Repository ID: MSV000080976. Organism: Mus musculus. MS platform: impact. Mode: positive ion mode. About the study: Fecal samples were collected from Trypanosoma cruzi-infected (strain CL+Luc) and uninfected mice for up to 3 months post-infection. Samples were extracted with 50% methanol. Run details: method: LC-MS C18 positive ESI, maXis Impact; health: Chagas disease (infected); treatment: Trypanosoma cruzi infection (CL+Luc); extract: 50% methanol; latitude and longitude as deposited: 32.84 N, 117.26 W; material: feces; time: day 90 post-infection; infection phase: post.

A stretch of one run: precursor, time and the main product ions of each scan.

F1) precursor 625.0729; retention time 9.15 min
mz,intensity
625.0710,100
622.0286,10
621.4149,7
609.3476,6
563.3775,9
519.3182,5
506.3394,5
505.3323,11
490.3063,6
447.2960,17
435.2230,5
403.2345,7
389.2521,13
380.2423,5
377.1880,6
371.2423,4
331.2115,7
313.2003,10
233.1793,8
186.1298,5
177.1154,6
175.1354,12
157.1285,7
117.0955,19
115.0796,7
103.0428,6
99.0866,6
87.0499,8

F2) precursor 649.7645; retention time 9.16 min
mz,intensity
649.7632,100
647.7246,4
647.4252,4
625.3782,4
621.4199,5
563.3787,9
505.3345,13
498.8122,4
498.3125,6
447.2955,12
440.2711,6
393.2085,5
389.2534,12
380.2548,4
371.2458,5
331.2104,7
313.2023,5
233.1776,5
177.1164,4
175.1360,11
157.1260,4
144.0821,4
133.0903,7
117.0960,16
115.0795,7
99.0862,5
89.0654,6
81.0371,4

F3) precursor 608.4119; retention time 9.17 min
mz,intensity
606.7325,23
606.3965,38
606.0698,60
605.7362,65
605.4012,100
586.3881,16
563.3650,25
507.2799,20
505.3323,40
497.3060,19
468.2947,15
449.2318,16
448.2973,25
447.2894,52
439.2690,18
429.2810,19
391.1933,16
389.2533,47
333.1544,18
331.2101,16
233.1761,29
186.1286,16
175.1350,39
157.1281,25
133.0907,15
117.0950,61
115.0808,29
87.0486,27

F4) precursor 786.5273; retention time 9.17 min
mz,intensity
786.5245,100
764.5274,2
737.4772,3
727.4803,2
679.4250,5
622.3960,2
621.3887,4
564.3835,2
563.3761,3
563.3401,4
505.3361,6
447.2958,6
447.2578,3
389.2523,6
371.2417,2
331.2131,3
313.2043,3
244.1666,2
233.1782,6
215.1507,2
186.1255,4
175.1372,8
157.1255,5
157.1081,3
117.0955,8
117.0582,2
115.0805,3
87.0490,2

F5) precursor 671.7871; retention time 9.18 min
mz,intensity
669.9340,65
669.7626,13
669.4323,100
669.0953,17
668.7651,28
668.4297,11
650.4360,9
650.0930,15
649.7657,24
649.4315,24
621.4215,10
563.3777,10
505.3436,9
505.3066,8
481.2718,9
447.2951,12
433.2441,8
405.2486,9
389.2507,14
233.1779,10
175.1349,23
157.1264,14
133.0895,17
117.0954,30
103.0449,11
99.0850,14
89.0643,15
87.0504,16

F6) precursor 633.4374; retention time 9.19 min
mz,intensity
631.9068,37
630.7499,22
630.4180,26
630.0804,46
621.4187,50
564.3817,22
563.3761,63
523.3110,22
505.3352,57
476.2974,23
465.2634,23
447.2937,87
407.2332,33
389.2490,66
349.1848,33
331.2103,38
313.2027,24
233.1785,31
186.1280,21
175.1365,55
157.1265,26
157.1067,21
133.0905,46
117.0954,100
115.0807,30
99.0858,37
89.0641,35
87.0483,26

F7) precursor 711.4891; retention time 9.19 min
mz,intensity
708.7972,34
708.4651,100
708.1298,50
707.7911,21
697.4397,23
695.4589,19
679.4542,25
667.4225,29
653.4259,21
595.3676,22
579.3718,23
521.3267,20
449.2702,24
447.2803,34
419.2670,21
391.2326,23
389.2544,21
233.1791,47
177.1162,29
175.1364,79
166.0971,23
157.1261,40
133.0906,60
117.0961,95
115.0802,51
99.0853,39
89.0648,23
87.0494,31

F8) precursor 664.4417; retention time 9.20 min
mz,intensity
664.4405,100
662.4115,7
621.4149,10
611.3667,5
607.4005,6
578.3615,5
563.3810,12
553.3291,5
549.3513,6
505.3329,18
495.2778,5
491.3122,7
462.2822,7
447.2938,16
437.2384,5
433.2617,5
389.2524,13
331.2115,7
313.1996,7
233.1797,6
186.1295,6
175.1373,12
144.0815,5
133.0898,10
117.0960,21
115.0788,6
99.0853,7
87.0495,13

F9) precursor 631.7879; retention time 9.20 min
mz,intensity
630.0760,88
629.7393,84
629.4088,100
621.4163,41
581.3550,32
563.3735,59
534.8372,24
523.3174,24
506.3381,29
505.3350,73
476.2984,28
447.2920,76
418.2561,32
407.2228,27
389.2502,52
380.2500,21
371.2390,22
349.1890,26
331.2124,20
313.2042,37
233.1753,29
177.1165,25
175.1359,58
157.1272,30
133.0902,46
117.0960,95
115.0805,23
87.0497,31

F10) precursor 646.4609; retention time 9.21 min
mz,intensity
644.7562,64
644.4201,100
644.0864,87
643.4119,13
643.0550,7
625.3815,10
621.4167,17
620.7432,8
620.4167,11
585.3755,11
567.3352,9
563.3790,17
527.3366,11
505.3369,26
447.2953,30
393.2110,11
389.2523,21
371.2412,12
313.2002,8
233.1803,11
177.1164,9
175.1380,25
157.1226,7
157.1079,8
133.0899,20
117.0956,25
99.0857,8
81.0365,7

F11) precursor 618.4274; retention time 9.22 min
mz,intensity
616.0746,30
615.7411,36
615.4060,42
615.0653,32
595.3640,23
563.3743,42
537.3251,33
505.3360,64
479.2803,25
463.2902,22
448.2975,24
447.2965,92
425.2628,22
421.2433,34
389.2531,77
363.2013,27
331.2119,42
313.2023,32
305.1629,37
291.2183,22
233.1775,28
177.1171,25
175.1364,57
157.1269,28
133.0892,36
117.0955,100
115.0805,38
99.0843,39

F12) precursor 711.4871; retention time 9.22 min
mz,intensity
709.4688,32
708.8015,27
708.4637,70
708.1329,56
707.7941,28
681.4449,26
679.4638,26
653.7704,20
637.4094,21
563.3832,24
505.3337,36
461.2904,29
447.2939,31
389.2520,32
377.2184,22
233.1781,45
221.1421,20
177.1167,41
175.1370,70
157.1275,35
151.0884,26
144.0817,29
133.0908,81
117.0955,100
115.0808,39
99.0856,57
89.0650,41
87.0497,25
